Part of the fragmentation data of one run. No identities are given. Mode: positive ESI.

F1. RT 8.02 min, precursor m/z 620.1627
#Peak m/z, I
125.991, 35
289.940, 43
331.954, 93
351.958, 71
371.968, 35
393.970, 172
395.967, 56
413.974, 161
415.972, 147
455.988, 134
457.984, 52
475.992, 172
476.995, 37
477.989, 360
478.991, 38
540.006, 999
541.006, 143
558.015, 372

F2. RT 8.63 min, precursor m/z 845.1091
#Peak m/z, I
184.072, 133
659.599, 22
824.132, 24
842.561, 28
845.108, 999

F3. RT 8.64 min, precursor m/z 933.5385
#Peak m/z, I
283.019, 999
284.022, 82
651.532, 106
652.536, 81
673.520, 228
674.518, 129
675.516, 44
933.543, 352

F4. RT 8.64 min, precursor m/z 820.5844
#Peak m/z, I
184.072, 999
185.073, 64
820.592, 108

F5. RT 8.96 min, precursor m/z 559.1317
#Peak m/z, I
223.064, 47
225.064, 72
301.062, 159
355.072, 57
356.071, 49
357.068, 49
559.131, 999

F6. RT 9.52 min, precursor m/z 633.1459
#Peak m/z, I
184.072, 29
223.064, 62
224.062, 38
225.063, 79
227.046, 30
285.013, 68
287.008, 46
288.007, 28
299.060, 59
300.058, 40
301.058, 42
355.069, 81
356.066, 54
357.070, 165
358.070, 38
361.029, 82
373.097, 34
633.150, 999

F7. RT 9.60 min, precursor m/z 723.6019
#Peak m/z, I
184.073, 999
185.072, 52
720.547, 110
721.493, 49
723.600, 468

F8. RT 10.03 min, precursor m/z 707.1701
#Peak m/z, I
184.072, 158
223.062, 46
225.046, 39
285.009, 30
287.006, 27
299.061, 104
300.061, 38
301.065, 29
340.289, 47
355.072, 99
356.072, 72
357.069, 109
359.031, 54
360.027, 27
361.027, 38
372.104, 43
431.089, 45
707.169, 999

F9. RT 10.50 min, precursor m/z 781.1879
#Peak m/z, I
184.071, 463
223.065, 71
224.066, 43
225.049, 60
285.007, 48
299.065, 106
300.059, 63
301.059, 82
355.069, 202
356.071, 193
357.066, 204
359.028, 78
360.029, 64
361.030, 66
371.103, 62
372.100, 41
387.296, 75
781.187, 999

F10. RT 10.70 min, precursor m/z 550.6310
#Peak m/z, I
550.544, 35
550.629, 999

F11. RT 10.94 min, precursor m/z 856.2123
#Peak m/z, I
184.073, 99
286.012, 69
299.058, 66
300.062, 63
301.059, 97
355.069, 230
356.071, 233
357.065, 264
358.070, 72
359.027, 108
360.028, 105
361.026, 129
371.103, 65
372.101, 84
373.106, 54
673.518, 74
852.713, 54
856.208, 999

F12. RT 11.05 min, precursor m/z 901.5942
#Peak m/z, I
87.044, 26
261.169, 21
417.252, 34
475.286, 29
533.323, 31
649.406, 24
650.411, 23
707.453, 26
765.494, 21
901.600, 999

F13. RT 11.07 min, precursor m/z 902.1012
#Peak m/z, I
533.329, 36
591.380, 29
649.411, 31
765.494, 33
902.101, 999

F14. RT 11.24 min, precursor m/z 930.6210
#Peak m/z, I
475.284, 32
476.286, 27
533.332, 27
591.369, 30
649.413, 24
708.460, 22
765.496, 30
823.540, 47
877.715, 37
928.142, 28
928.648, 24
930.619, 999

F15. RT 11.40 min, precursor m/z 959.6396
#Peak m/z, I
475.297, 29
533.339, 33
534.329, 26
707.448, 34
877.727, 64
939.618, 27
957.160, 26
959.637, 999

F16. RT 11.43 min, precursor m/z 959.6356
#Peak m/z, I
200.123, 35
417.244, 44
707.459, 26
877.717, 27
881.573, 34
903.743, 31
957.165, 27
957.670, 34
959.638, 999

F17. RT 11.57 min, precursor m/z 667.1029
#Peak m/z, I
311.295, 106
568.382, 59
591.361, 61
651.436, 62
651.768, 157
667.105, 999

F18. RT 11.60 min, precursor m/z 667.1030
#Peak m/z, I
311.293, 64
423.258, 54
533.348, 36
651.434, 55
651.776, 100
667.106, 999

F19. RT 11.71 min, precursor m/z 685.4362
#Peak m/z, I
685.436, 999

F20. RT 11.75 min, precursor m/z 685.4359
#Peak m/z, I
685.436, 999

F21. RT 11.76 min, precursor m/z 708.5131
#Peak m/z, I
439.201, 106
495.269, 574
496.269, 241
551.263, 61
551.328, 943
552.332, 329
553.332, 72
607.393, 999
608.395, 374
609.396, 69
663.455, 892
664.456, 562
665.455, 59
705.474, 94
705.520, 106
706.132, 59
706.519, 46
708.512, 87

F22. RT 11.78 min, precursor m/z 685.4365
#Peak m/z, I
685.436, 999

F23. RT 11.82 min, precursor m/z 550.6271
#Peak m/z, I
298.342, 22
494.562, 28
550.630, 999

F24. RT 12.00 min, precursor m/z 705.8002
#Peak m/z, I
551.333, 61
607.392, 53
664.452, 54
690.461, 135
705.800, 999

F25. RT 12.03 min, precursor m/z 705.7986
#Peak m/z, I
551.331, 47
607.385, 32
663.450, 33
690.123, 78
690.460, 40
690.812, 39
705.799, 999

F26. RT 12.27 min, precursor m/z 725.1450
#Peak m/z, I
452.292, 60
685.435, 710
686.442, 250
687.447, 61
709.482, 88
725.145, 999

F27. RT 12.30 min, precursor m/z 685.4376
#Peak m/z, I
683.439, 73
685.436, 999

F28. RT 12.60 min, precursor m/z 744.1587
#Peak m/z, I
533.341, 72
728.821, 114
729.153, 73
744.160, 999

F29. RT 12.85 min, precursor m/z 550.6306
#Peak m/z, I
298.343, 23
550.628, 999

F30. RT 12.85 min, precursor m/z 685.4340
#Peak m/z, I
685.433, 999

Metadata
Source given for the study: food metagenome
Acquired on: maXis
Preparation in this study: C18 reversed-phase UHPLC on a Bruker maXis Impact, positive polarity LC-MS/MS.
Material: ground illy coffee
Setting: food
Method: maXis Impact C18 RP-UHPLC positive mode
Dataset: GFOP CMI workshop test data
Keywords: CMI workshop
